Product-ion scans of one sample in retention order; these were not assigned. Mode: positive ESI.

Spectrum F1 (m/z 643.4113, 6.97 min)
59.049 5
89.061 9
129.071 5
177.116 9
215.146 8
546.365 6
638.262 5
641.319 7
643.410 100

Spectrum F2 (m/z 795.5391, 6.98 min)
146.978 6
184.074 35
546.349 8
586.042 5
729.532 5
795.543 100

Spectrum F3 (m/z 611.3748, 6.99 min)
135.003 3
173.050 2
184.073 4
297.172 12
305.230 3
337.197 4
487.282 6
547.357 3
562.314 4
608.327 2
609.359 3
611.375 100

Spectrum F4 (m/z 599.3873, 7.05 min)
89.062 6
101.097 8
145.124 6
159.136 6
200.952 6
222.134 5
254.159 5
313.155 16
426.932 5
578.024 5
596.310 5
599.386 100

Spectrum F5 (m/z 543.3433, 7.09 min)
104.108 65
105.113 3
146.982 4
341.307 5
487.281 100
488.283 15
506.364 5
513.811 5
543.343 20

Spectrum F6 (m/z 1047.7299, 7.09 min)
104.108 17
524.371 100
525.375 28
546.356 7
627.474 7
1047.732 66

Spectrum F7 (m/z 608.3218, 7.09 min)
104.108 100
105.113 8
147.102 6
184.073 12
192.959 6
236.989 7
240.092 7
262.085 8
296.056 9
443.224 6
447.224 7
459.221 16
460.214 8
477.230 11
487.283 19
488.282 13
495.240 6
503.252 14
504.251 7
506.293 45
507.299 9
510.766 15
546.353 15
547.362 27
550.258 6
562.314 37
608.326 36

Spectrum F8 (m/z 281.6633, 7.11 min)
86.098 12
104.108 56
112.991 56
118.921 11
125.001 17
127.004 4
131.003 13
135.925 6
136.932 22
139.034 9
162.948 31
163.020 11
172.953 7
180.959 12
184.074 100
185.078 7
192.959 26
198.968 14
201.967 4
208.004 5
210.970 10
222.022 5
226.012 6
228.982 7
236.985 7
240.097 5

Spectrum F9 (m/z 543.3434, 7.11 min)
86.098 5
104.108 51
341.307 6
487.279 100
488.284 17
543.347 8

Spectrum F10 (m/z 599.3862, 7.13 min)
104.106 7
133.087 10
180.106 6
221.147 5
460.696 6
462.304 5
499.789 5
596.320 5
596.382 17
599.383 100

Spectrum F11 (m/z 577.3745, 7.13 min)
133.088 9
165.099 6
574.869 6
577.374 100

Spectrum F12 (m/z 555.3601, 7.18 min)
87.044 4
145.126 4
226.952 5
555.360 100

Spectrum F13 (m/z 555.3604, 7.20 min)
105.060 4
133.088 4
147.107 6
164.101 5
199.094 6
257.177 5
285.205 15
455.314 5
541.369 6
552.288 4
552.855 6
555.365 100

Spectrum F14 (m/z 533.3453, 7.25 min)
80.949 6
104.110 10
171.100 5
469.749 5
473.301 11
474.304 5
530.340 8
533.350 100

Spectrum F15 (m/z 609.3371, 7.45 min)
184.074 2
242.102 2
475.355 2
571.271 2
606.398 10
606.928 2
607.326 12
609.339 100

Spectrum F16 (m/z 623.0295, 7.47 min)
184.075 16
289.944 5
331.954 5
373.967 4
393.973 12
395.972 4
413.977 9
415.974 10
455.986 12
457.988 5
475.997 16
477.991 26
478.995 3
540.006 69
541.008 7
558.016 29
623.033 100

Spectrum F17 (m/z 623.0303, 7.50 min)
184.074 19
287.947 4
289.942 4
331.952 4
351.961 5
393.973 14
395.966 4
413.980 9
415.974 13
455.988 11
456.986 4
457.979 6
475.993 13
476.997 5
477.990 35
478.986 4
540.008 82
541.008 15
558.018 24
559.016 4
623.032 100

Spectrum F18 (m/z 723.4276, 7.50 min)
177.114 3
184.075 18
185.081 3
187.116 5
211.136 3
297.205 3
504.297 3
723.425 100

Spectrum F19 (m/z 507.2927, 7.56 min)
316.794 4
339.251 4
351.216 4
505.350 5
507.292 100

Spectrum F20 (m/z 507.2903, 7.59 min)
80.949 2
184.076 1
227.124 2
228.131 2
296.910 2
478.334 1
507.293 100

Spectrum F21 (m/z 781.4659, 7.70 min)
146.983 7
184.075 100
599.499 4
723.494 9
724.504 3
781.469 39

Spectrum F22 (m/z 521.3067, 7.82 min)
184.075 5
347.213 3
519.257 12
521.310 100

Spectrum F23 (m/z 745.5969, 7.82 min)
86.098 3
89.061 3
133.085 6
184.075 100
185.077 11
385.272 20
386.283 4

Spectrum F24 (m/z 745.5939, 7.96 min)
104.107 3
184.074 100
185.076 5
364.266 5
385.273 38
386.289 3
438.323 3
601.511 10

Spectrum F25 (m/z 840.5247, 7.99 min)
184.074 100
185.072 7
343.204 4
362.928 4
600.509 5
723.495 6
781.607 5
782.567 20
783.569 19
837.648 9

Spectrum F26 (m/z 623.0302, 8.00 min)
291.939 3
331.953 3
353.957 3
393.970 11
413.983 9
415.972 6
455.992 11
475.993 10
477.990 18
478.988 4
540.006 68
541.008 8
558.015 21
559.030 5
623.032 100

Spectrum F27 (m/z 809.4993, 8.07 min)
86.097 3
146.983 8
184.075 94
185.077 4
625.513 11
626.517 3
749.507 7
750.507 3
809.500 100

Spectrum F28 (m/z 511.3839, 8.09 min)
97.105 10
109.099 10
125.098 16
171.103 79
184.075 13
185.166 8
189.110 23
221.154 24
239.165 25
257.175 100
264.265 9
282.287 9
319.260 9
325.241 10
371.268 73
371.766 60
380.274 24
391.762 9
409.258 38
427.267 94
428.266 35
439.353 11
496.330 9
508.378 8

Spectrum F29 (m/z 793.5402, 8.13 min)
133.088 4
184.074 100
185.077 11
186.079 11
542.500 5
666.485 7
725.555 19
726.555 6
727.561 5
789.614 6
790.608 5

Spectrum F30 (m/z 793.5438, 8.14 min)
184.075 100
185.077 12
186.080 9
666.485 9
667.480 5
725.559 17
726.567 9
789.610 7
790.655 4

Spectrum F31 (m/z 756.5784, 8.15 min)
184.074 100
185.080 4
725.557 5

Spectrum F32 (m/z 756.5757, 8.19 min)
184.074 100
185.078 3
725.557 7

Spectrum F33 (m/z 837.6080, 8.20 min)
86.098 8
104.106 5
133.087 3
146.981 7
184.075 100
185.074 6
542.496 5
651.527 13
652.590 6
666.509 6
725.559 19
726.563 8
774.563 4
775.518 8
776.585 11
777.502 5
777.587 4
782.564 10
782.619 4
808.577 6
833.578 6
833.648 5
834.594 15
835.462 3
835.606 6
835.667 14
837.605 8

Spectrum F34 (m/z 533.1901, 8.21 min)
104.109 3
147.119 5
161.098 46
162.105 5
164.017 5
175.113 21
219.135 3
231.175 100
232.177 9
339.254 6
362.268 4
382.186 49
383.188 14
384.185 5

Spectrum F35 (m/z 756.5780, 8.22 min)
184.075 100
185.079 4
725.555 7
726.561 3

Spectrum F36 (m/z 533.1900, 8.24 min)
80.949 4
119.057 6
136.022 4
161.097 45
162.103 9
164.018 5
175.112 11
221.150 3
222.018 3
231.176 100
232.179 7
264.269 7
283.192 5
337.209 3
339.253 15
362.270 5
371.264 5
380.274 5
382.185 37
383.185 17
531.394 3

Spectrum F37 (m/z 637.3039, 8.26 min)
133.089 4
147.103 4
189.162 4
251.127 5
265.190 4
337.029 10
362.763 5
393.087 40
469.117 5
506.302 4
506.362 4
517.391 4
525.181 34
526.182 11
561.370 5
581.242 100
582.247 37
635.383 4
635.465 4
637.306 25

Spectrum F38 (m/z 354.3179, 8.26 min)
67.042 7
86.099 7
119.095 5
125.000 44
184.073 100
185.078 9
227.184 5
236.239 11
256.259 6
264.272 58
265.271 18
266.277 6

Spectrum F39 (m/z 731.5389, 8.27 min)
133.086 6
184.074 100
727.583 4
728.562 12
731.535 15

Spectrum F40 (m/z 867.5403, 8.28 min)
146.984 3
184.076 10
191.128 4
603.538 17
604.545 10
605.539 3
625.513 7
626.519 3
666.484 5
706.414 3
725.554 14
726.573 3
727.568 3
749.514 7
750.512 4
751.518 4
807.529 2
807.628 2
808.578 37
809.584 14
809.651 5
810.480 3
810.596 10
863.503 2
864.546 3
867.543 100

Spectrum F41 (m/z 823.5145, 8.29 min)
74.905 4
89.061 6
133.089 6
146.988 5
184.074 100
305.976 5
467.231 4
666.476 7
725.552 13
726.555 5
749.522 5
762.571 6
808.600 5
810.509 7
819.481 4
821.633 9
823.502 7

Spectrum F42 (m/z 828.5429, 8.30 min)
89.062 11
121.066 4
133.086 6
177.113 7
184.075 100
185.076 10
186.083 5
225.112 5
257.181 5
258.179 5
417.245 4
649.507 5
687.566 4
725.540 7
726.562 6
774.586 11
775.516 5
824.649 6
825.541 6

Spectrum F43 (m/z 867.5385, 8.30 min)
86.097 4
99.120 4
146.983 3
184.075 17
450.280 3
586.297 3
593.375 3
603.532 20
604.535 8
605.537 7
606.546 3
625.513 5
724.562 3
725.559 12
726.565 7
749.505 6
749.535 7
750.502 5
752.525 4
807.571 3
807.625 5
808.582 41
809.589 20
810.597 8
811.596 3
833.649 3
867.542 100

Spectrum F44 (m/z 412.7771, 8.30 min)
86.097 19
125.002 14
162.948 12
163.017 10
184.074 17
239.145 9
264.266 8
319.195 100
320.198 7
321.207 13
335.185 7
337.208 95
338.209 20
339.218 10
341.237 9
355.214 8
359.250 12
362.263 23
362.759 21
371.265 57
371.772 11
380.266 11
403.792 6
411.234 10

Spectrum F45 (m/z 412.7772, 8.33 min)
86.098 21
87.101 6
111.005 6
125.000 6
162.950 15
163.018 22
184.075 13
185.078 8
240.030 6
264.264 9
319.196 88
320.203 19
321.211 10
323.223 12
337.206 100
338.213 8
339.207 16
340.215 8
342.238 8
345.214 7
347.235 6
356.223 6
360.249 6
362.264 28
362.766 18
371.272 17
371.767 21
372.269 16

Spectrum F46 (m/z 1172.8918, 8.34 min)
133.086 6
543.498 4
725.555 100
726.558 47
727.559 8
786.603 5
807.637 4
808.583 29
809.594 8
876.573 4

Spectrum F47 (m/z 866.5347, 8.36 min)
86.098 7
133.090 6
177.111 6
184.074 16
262.047 8
313.173 6
314.176 6
603.536 59
604.536 34
605.543 7
625.523 8
626.521 8
666.492 9
667.493 11
725.558 12
749.511 7
750.505 14
803.541 10
804.548 7
807.637 12
808.580 100
809.590 45
809.667 5
810.588 12
811.565 6
866.543 19

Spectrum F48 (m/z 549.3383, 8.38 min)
89.090 6
151.151 4
195.099 4
237.114 4
295.198 12
309.133 4
313.207 10
327.197 4
330.665 4
331.210 5
335.167 7
513.353 8
547.289 6
549.338 100

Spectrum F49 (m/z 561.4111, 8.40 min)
404.787 3
543.393 5
558.397 4
559.133 5
559.392 7
561.411 100

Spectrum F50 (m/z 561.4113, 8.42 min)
339.249 10
559.130 100
561.413 70

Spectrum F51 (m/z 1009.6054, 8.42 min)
561.430 5
666.471 5
725.556 22
726.551 9
727.562 6
808.589 21
809.589 14
809.651 8
810.583 10
866.561 5
1009.602 100

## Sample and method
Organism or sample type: Homo sapiens
Mass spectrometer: maXis
Preparation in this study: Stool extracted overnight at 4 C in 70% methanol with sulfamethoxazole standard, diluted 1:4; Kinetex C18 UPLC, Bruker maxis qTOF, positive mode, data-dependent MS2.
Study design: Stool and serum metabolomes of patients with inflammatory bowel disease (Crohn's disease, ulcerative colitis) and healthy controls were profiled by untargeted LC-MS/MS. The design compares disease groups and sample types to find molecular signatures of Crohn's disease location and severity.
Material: blood serum
Clinical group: inflammatory bowel disease
Title: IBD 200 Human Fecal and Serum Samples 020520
